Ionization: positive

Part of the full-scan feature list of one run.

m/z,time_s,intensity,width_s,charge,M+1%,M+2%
447.358,1038,1.4e2,17,-,-,-
507.447,1038,1.2e2,4,-,-,-
423.353,1038,1.2e2,9,-,-,-
435.366,1038,1.0e2,6,-,-,-
490.420,1038,9.9e1,8,-,-,-
511.483,1038,7.9e1,4,-,-,-
645.510,1038,7.5e1,3,-,-,-
663.662,1038,6.1e1,6,-,-,-
413.276,1038,4.8e1,5,-,-,-
273.163,1038,1.1e2,4,-,-,-
583.469,1038,1.0e2,5,-,-,-
504.433,1038,1.0e2,6,-,-,-
540.436,1038,1.0e2,2,-,-,-
638.651,1038,9.8e1,6,-,-,-
746.571,1038,8.6e1,4,-,-,-
217.103,1038,8.5e1,71,-,-,-
427.290,1038,5.5e1,3,-,-,-
377.311,1038,5.5e1,3,-,-,-
541.547,1038,5.4e1,5,-,-,-
758.608,1038,5.4e1,3,-,-,-
215.123,1038,4.5e1,9,-,-,-
382.324,1038,4.5e1,12,-,-,-
481.330,1038,4.1e1,6,-,-,-
455.386,1039,1.3e2,4,-,-,-
642.560,1039,1.3e2,11,-,-,-
429.310,1039,1.3e2,5,-,-,-
523.481,1039,1.2e2,10,-,-,-
466.413,1039,1.2e2,24,-,-,-
711.604,1039,5.8e1,5,-,-,-
442.413,1039,4.9e1,3,-,-,-
644.593,1039,1.3e2,11,-,-,-
533.467,1039,1.2e2,4,-,-,-
671.554,1039,9.5e1,6,-,-,-
647.617,1039,8.8e1,5,-,-,-
770.627,1039,6.6e1,6,-,-,-
367.310,1039,5.8e1,5,-,-,-
392.306,1039,4.7e1,5,-,-,-
730.724,1039,3.2e1,4,-,-,-
670.579,1040,1.2e2,12,-,-,-
640.547,1040,1.2e2,3,-,-,-
481.434,1040,1.1e2,10,-,-,-
666.667,1040,9.6e1,6,-,-,-
540.549,1040,9.5e1,3,-,-,-
408.351,1040,8.7e1,10,-,-,-
703.544,1040,8.7e1,4,-,-,-
688.536,1040,8.2e1,5,-,-,-
740.624,1040,7.1e1,6,-,-,-
426.379,1040,5.0e1,10,-,-,-
406.327,1040,4.9e1,16,-,-,-
532.455,1040,1.2e2,5,-,-,-
541.446,1040,1.2e2,7,-,-,-
633.578,1040,1.1e2,3,-,-,-
652.654,1040,1.1e2,8,-,-,-
495.453,1040,8.7e1,10,-,-,-
431.326,1040,6.9e1,18,-,-,-
660.501,1040,6.5e1,3,-,-,-
760.577,1040,5.2e1,6,-,-,-
406.320,1040,5.1e1,6,-,-,-
650.646,1041,1.4e2,8,-,-,-
520.460,1041,1.3e2,7,-,-,-
469.346,1041,7.3e1,3,-,-,-
427.390,1041,5.1e1,4,-,-,-
430.318,1041,4.5e1,5,-,-,-
352.305,1041,3.8e1,3,-,-,-
452.392,1041,1.3e2,4,-,-,-
395.334,1041,1.2e2,7,-,-,-
668.592,1041,1.0e2,3,-,-,-
685.433,1041,9.6e1,5,-,-,-
553.546,1041,8.9e1,5,-,-,-
790.599,1041,7.2e1,21,-,-,-
747.543,1042,1.0e2,6,1,59,-
766.568,1042,1.0e2,7,-,-,-
702.671,1042,7.1e1,5,-,-,-
732.514,1042,6.9e1,5,-,-,-
392.297,1042,5.4e1,8,-,-,-
413.374,1042,4.8e1,7,-,-,-
182.189,1042,3.4e1,6,-,-,-
494.445,1042,1.3e2,27,-,-,-
641.543,1043,1.1e2,5,-,-,-
584.482,1043,1.1e2,4,-,-,-
539.523,1043,8.8e1,4,-,-,-
623.510,1043,8.5e1,4,-,-,-
313.233,1043,7.6e1,15,-,-,-
677.666,1043,5.6e1,7,-,-,-
215.121,1043,4.3e1,3,-,-,-
398.351,1043,3.7e1,3,-,-,-
568.566,1043,1.3e2,8,-,-,-
619.581,1043,1.1e2,15,-,-,-
492.433,1043,1.0e2,6,-,-,-
397.336,1043,9.0e1,16,-,-,-
663.643,1043,7.2e1,5,-,-,-
427.386,1043,6.3e1,19,-,-,-
495.360,1043,4.6e1,3,-,-,-
560.504,1044,1.3e2,8,-,-,-
636.636,1044,1.3e2,4,-,-,-
621.593,1044,1.2e2,4,-,-,-
760.226,1044,1.1e2,8,-,-,-
509.471,1044,1.1e2,5,-,-,-
609.605,1044,9.1e1,8,-,-,-
948.712,1044,8.8e1,4,-,-,-
371.272,1044,8.1e1,6,-,-,-
555.562,1044,5.4e1,7,-,-,-
229.137,1044,4.1e1,4,-,-,-
535.475,1044,1.4e2,6,-,-,-
417.311,1044,1.2e2,25,-,-,-
480.431,1044,1.1e2,20,-,-,-
533.469,1044,1.0e2,4,-,-,-
555.446,1044,9.3e1,4,-,-,-
726.627,1044,9.2e1,7,-,-,-
411.355,1044,8.2e1,2,-,-,-
612.172,1044,8.1e1,3,-,-,-
953.699,1044,6.6e1,4,-,-,-
949.734,1044,6.0e1,2,-,-,-
598.626,1044,4.3e1,7,-,-,-
507.445,1045,1.3e2,9,-,-,-
558.469,1045,1.2e2,5,-,-,-
435.362,1045,1.0e2,11,-,-,-
649.627,1045,1.0e2,25,-,-,-
904.686,1045,9.8e1,3,1,75,-
611.510,1045,8.9e1,7,-,-,-
596.498,1045,8.9e1,13,-,-,-
460.359,1045,7.6e1,5,-,-,-
744.582,1045,7.2e1,3,-,-,-
910.680,1045,5.2e1,3,-,-,-
369.310,1045,4.9e1,13,-,-,-
470.462,1045,4.1e1,3,-,-,-
497.385,1045,9.4e1,3,-,-,-
433.348,1045,8.5e1,20,-,-,-
661.489,1045,6.3e1,10,-,-,-
611.622,1045,5.8e1,4,-,-,-
625.641,1045,5.0e1,4,-,-,-
616.561,1046,1.3e2,6,-,-,-
450.391,1046,9.3e1,5,-,-,-
500.405,1046,8.0e1,8,-,-,-
474.382,1046,7.9e1,14,-,-,-
446.339,1046,7.5e1,3,-,-,-
705.535,1046,7.4e1,11,-,-,-
533.372,1046,7.3e1,4,-,-,-
760.217,1046,1.3e2,14,-,-,-
429.313,1046,1.3e2,18,-,-,-
669.560,1046,1.1e2,18,-,-,-
682.582,1046,1.0e2,3,-,-,-
667.562,1046,8.6e1,8,-,-,-
760.586,1046,5.8e1,4,-,-,-
413.370,1046,5.7e1,8,-,-,-
688.536,1047,1.1e2,6,-,-,-
408.350,1047,8.9e1,24,-,-,-
865.635,1047,8.4e1,5,-,-,-
411.351,1047,7.6e1,3,-,-,-
773.239,1047,6.2e1,14,-,-,-
725.632,1047,5.7e1,5,-,-,-
377.301,1047,5.4e1,8,-,-,-
458.352,1047,4.7e1,5,-,-,-
472.366,1047,4.5e1,4,-,-,-
519.454,1047,1.3e2,6,-,-,-
630.582,1047,1.3e2,12,-,-,-
660.628,1047,1.3e2,10,-,-,-
492.428,1047,1.2e2,4,-,-,-
366.317,1047,1.2e2,19,-,-,-
504.424,1047,1.2e2,12,-,-,-
664.659,1047,1.1e2,5,-,-,-
821.603,1047,1.1e2,5,-,-,-
597.499,1047,1.1e2,12,-,-,-
595.589,1047,1.0e2,13,-,-,-
516.429,1047,9.9e1,11,-,-,-
690.674,1047,8.8e1,16,-,-,-
380.323,1047,8.5e1,9,-,-,-
399.319,1047,8.3e1,12,-,-,-
663.643,1047,7.6e1,8,-,-,-
498.491,1047,6.8e1,3,-,-,-
772.239,1047,6.6e1,7,-,-,-
693.497,1047,6.4e1,5,-,-,-
758.588,1047,6.0e1,4,-,-,-
426.390,1047,5.8e1,13,-,-,-
874.691,1047,4.9e1,6,-,-,-
774.223,1047,4.5e1,6,-,-,-
612.523,1048,1.4e2,18,-,-,-
698.601,1048,1.2e2,5,-,-,-
476.401,1048,1.1e2,17,-,-,-
623.624,1048,9.0e1,13,-,-,-
652.662,1048,8.6e1,5,1,48,-
394.335,1048,7.4e1,4,-,-,-
452.396,1048,1.4e2,28,-,-,-
559.473,1048,1.2e2,15,-,-,-
607.583,1048,1.2e2,14,-,-,-
523.489,1048,9.7e1,9,-,-,-
714.590,1048,9.6e1,4,-,-,-
510.495,1048,9.4e1,5,-,-,-
526.524,1048,9.2e1,19,-,-,-
567.451,1048,9.0e1,3,-,-,-
675.531,1048,6.5e1,4,-,-,-
680.692,1048,5.8e1,4,-,-,-
694.709,1048,5.4e1,10,-,-,-
540.531,1049,1.2e2,8,-,-,-
591.541,1049,1.2e2,6,-,-,-
492.432,1049,1.2e2,7,-,-,-
777.576,1049,9.8e1,6,-,-,-
471.359,1049,9.7e1,6,-,-,-
502.407,1049,9.6e1,8,-,-,-
786.635,1049,8.2e1,4,-,-,-
381.318,1049,7.6e1,10,-,-,-
727.604,1049,6.3e1,5,-,-,-
689.662,1049,5.8e1,5,-,-,-
427.296,1049,4.2e1,3,-,-,-
791.586,1049,3.9e1,3,-,-,-
662.639,1049,1.3e2,19,-,-,-
670.582,1049,1.3e2,14,-,-,-
596.608,1049,1.2e2,14,1,51,-
742.620,1049,9.3e1,4,-,-,-
793.564,1049,7.9e1,5,-,-,-
457.344,1049,7.1e1,7,-,-,-
556.569,1049,4.7e1,3,-,-,-
377.308,1049,4.5e1,4,-,-,-
536.164,1049,3.6e1,6,-,-,-
532.461,1050,1.2e2,13,-,-,-
558.477,1050,1.1e2,9,-,-,-
635.605,1050,1.1e2,4,-,-,-
746.565,1050,8.7e1,15,-,-,-
511.399,1050,8.5e1,8,-,-,-
704.674,1050,7.7e1,6,-,-,-
709.504,1050,5.8e1,5,-,-,-
674.506,1050,5.7e1,11,-,-,-
460.363,1050,5.7e1,5,-,-,-
716.678,1050,5.2e1,4,-,-,-
352.302,1050,3.8e1,3,-,-,-
584.479,1050,1.3e2,5,-,-,-
674.649,1050,1.0e2,4,1,53,-
395.333,1050,9.5e1,5,-,-,-
595.477,1050,8.1e1,4,-,-,-
511.494,1050,7.9e1,5,-,-,-
743.616,1050,7.6e1,4,-,-,-
744.582,1050,7.0e1,5,-,-,-
422.354,1050,6.9e1,4,-,-,-
761.222,1050,6.8e1,12,-,-,-
393.315,1051,1.1e2,17,-,-,-
417.308,1051,1.1e2,5,-,-,-
512.508,1051,8.6e1,14,-,-,-
630.486,1051,6.7e1,5,-,-,-
660.493,1051,6.6e1,6,-,-,-
637.640,1051,6.2e1,4,-,-,-
472.379,1051,5.3e1,6,-,-,-
689.526,1051,1.2e2,7,-,-,-
616.573,1051,1.2e2,5,-,-,-
703.538,1051,9.6e1,4,-,-,-
658.610,1051,8.5e1,4,-,-,-
705.515,1051,6.7e1,5,-,-,-
664.477,1051,6.2e1,4,-,-,-
215.125,1051,4.4e1,11,-,-,-
429.309,1052,1.1e2,4,-,-,-
490.412,1052,1.1e2,10,-,-,-
712.604,1052,1.1e2,7,-,-,-
568.578,1052,1.1e2,4,1,43,-
688.196,1052,1.0e2,9,1,45,-
653.542,1052,1.0e2,14,-,-,-
682.599,1052,9.4e1,5,-,-,-
540.428,1052,7.8e1,6,-,-,-
483.452,1052,7.5e1,5,-,-,-
732.588,1052,6.4e1,4,-,-,-
434.358,1052,5.2e1,9,-,-,-
624.627,1052,1.3e2,11,-,-,-
654.568,1052,1.3e2,6,-,-,-
593.568,1052,1.2e2,5,-,-,-
658.621,1052,9.2e1,18,-,-,-
409.347,1052,9.1e1,36,-,-,-
715.601,1052,8.9e1,5,-,-,-
391.289,1052,8.8e1,16,-,-,-
666.669,1052,8.6e1,5,-,-,-
584.487,1053,1.3e2,12,-,-,-
424.363,1053,1.2e2,16,-,-,-
664.660,1053,1.1e2,10,-,-,-
583.470,1053,1.1e2,13,-,-,-
645.497,1053,1.1e2,7,-,-,-
486.385,1053,7.2e1,9,-,-,-
651.538,1053,7.0e1,5,-,-,-
665.673,1053,5.5e1,11,-,-,-
354.287,1053,5.1e1,3,-,-,-
547.479,1053,1.1e2,4,-,-,-
751.517,1053,6.1e1,5,-,-,-
690.525,1053,5.9e1,4,-,-,-
611.632,1053,5.1e1,5,-,-,-
498.506,1053,4.9e1,5,-,-,-
504.431,1054,1.2e2,3,-,-,-
554.557,1054,1.1e2,5,-,-,-
674.634,1054,1.1e2,11,-,-,-
680.661,1054,1.1e2,3,-,-,-
408.343,1054,8.0e1,8,-,-,-
497.468,1054,5.7e1,3,-,-,-
331.207,1054,3.9e1,4,-,-,-
535.484,1054,1.3e2,6,-,-,-
471.368,1054,1.1e2,5,-,-,-
657.545,1054,9.8e1,6,-,-,-
667.554,1054,8.6e1,5,-,-,-
645.610,1054,6.2e1,5,-,-,-
704.701,1054,6.0e1,5,-,-,-
444.331,1054,5.0e1,6,-,-,-
377.304,1054,4.4e1,7,-,-,-
679.690,1054,4.3e1,5,-,-,-
599.495,1055,1.2e2,5,-,-,-
629.540,1055,1.1e2,5,-,-,-
626.540,1055,1.1e2,4,-,-,-
701.587,1055,1.1e2,8,-,-,-
539.523,1055,8.4e1,4,-,-,-
713.618,1055,7.8e1,6,-,-,-
681.569,1055,7.4e1,7,-,-,-
597.615,1055,6.0e1,7,-,-,-
675.524,1055,6.0e1,6,-,-,-
558.466,1055,1.3e2,6,-,-,-
676.667,1055,1.2e2,5,-,-,-
539.445,1055,1.1e2,4,-,-,-
610.511,1055,9.9e1,4,-,-,-
433.343,1055,8.7e1,7,-,-,-
399.311,1055,8.6e1,5,-,-,-
695.584,1055,8.1e1,5,-,-,-
675.648,1055,6.1e1,6,-,-,-
750.524,1055,6.1e1,3,-,-,-
523.853,1055,6.0e1,11,-,-,-
559.467,1056,1.2e2,4,-,-,-
652.665,1056,9.8e1,17,-,-,-
567.462,1056,8.5e1,6,-,-,-
718.706,1056,5.9e1,11,-,-,-
716.693,1056,5.1e1,8,-,-,-
418.323,1056,3.8e1,7,-,-,-
554.549,1056,1.2e2,5,-,-,-
639.531,1056,1.1e2,12,-,-,-
659.516,1056,8.0e1,6,-,-,-
739.613,1056,4.7e1,4,-,-,-
1000.293,1056,4.1e1,3,-,-,-
273.165,1057,1.3e2,22,-,-,-
607.567,1057,1.2e2,2,-,-,-
425.371,1057,1.2e2,16,-,-,-
464.407,1057,1.2e2,12,-,-,-
547.483,1057,1.1e2,12,-,-,-
703.559,1057,1.1e2,3,-,-,-
581.572,1057,1.0e2,6,-,-,-
631.587,1057,9.2e1,4,-,-,-
405.312,1057,9.2e1,4,-,-,-
591.402,1057,5.2e1,5,-,-,-
229.141,1057,5.0e1,5,-,-,-
771.625,1057,4.3e1,10,-,-,-
413.262,1057,3.7e1,3,-,-,-
509.461,1057,1.3e2,14,-,-,-
313.234,1057,8.7e1,15,-,-,-
726.627,1057,8.6e1,5,-,-,-
702.687,1057,6.2e1,16,-,-,-
610.618,1058,1.3e2,27,-,-,-
519.448,1058,1.2e2,3,-,-,-
371.279,1058,9.0e1,8,-,-,-
729.592,1058,7.3e1,7,-,-,-
472.372,1058,5.3e1,3,-,-,-
533.363,1058,9.9e1,6,-,-,-
446.332,1058,8.9e1,7,-,-,-
474.374,1058,8.8e1,11,-,-,-
705.526,1058,8.4e1,8,-,-,-
402.288,1058,6.5e1,34,-,-,-
664.480,1058,5.4e1,5,-,-,-
429.314,1059,1.3e2,16,-,-,-
638.636,1059,1.3e2,7,-,-,-
532.454,1059,1.3e2,4,-,-,-
654.566,1059,1.2e2,4,-,-,-
495.450,1059,1.1e2,14,-,-,-
619.593,1059,8.3e1,3,-,-,-
672.516,1059,7.8e1,5,-,-,-
716.563,1059,6.6e1,3,-,-,-
436.372,1059,5.8e1,3,-,-,-
760.578,1059,4.5e1,3,-,-,-
816.645,1059,4.2e1,5,-,-,-
768.679,1059,4.1e1,4,-,-,-
555.569,1059,3.9e1,4,-,-,-
525.404,1059,8.2e1,12,-,-,-
368.301,1059,6.1e1,11,-,-,-
561.496,1060,1.2e2,6,-,-,-
595.579,1060,1.1e2,7,-,-,-
417.311,1060,1.1e2,15,-,-,-
705.539,1060,8.6e1,5,-,-,-
666.560,1060,7.1e1,7,-,-,-
505.314,1060,5.4e1,6,-,-,-
444.340,1060,4.9e1,5,-,-,-
774.225,1060,4.8e1,5,-,-,-
759.600,1060,4.7e1,5,-,-,-
542.547,1060,4.5e1,8,-,-,-
366.320,1060,1.4e2,4,-,-,-
599.507,1060,1.3e2,10,-,-,-
546.483,1060,1.3e2,16,-,-,-
791.247,1060,1.2e2,4,-,-,-
466.407,1060,1.2e2,4,-,-,-
621.602,1060,1.2e2,11,-,-,-
431.326,1060,1.1e2,9,-,-,-
688.545,1060,7.2e1,5,-,-,-
680.686,1060,6.5e1,5,-,-,-
783.189,1060,3.9e1,2,-,-,-
758.598,1060,3.9e1,6,-,-,-
512.406,1061,1.3e2,7,-,-,-
792.241,1061,1.1e2,4,-,-,-
540.442,1061,9.7e1,3,-,-,-
581.478,1061,9.1e1,11,-,-,-
667.546,1061,6.7e1,4,-,-,-
651.649,1061,6.4e1,3,-,-,-
367.311,1061,6.0e1,17,-,-,-
763.521,1061,4.8e1,4,-,-,-
515.423,1061,1.4e2,22,-,-,-
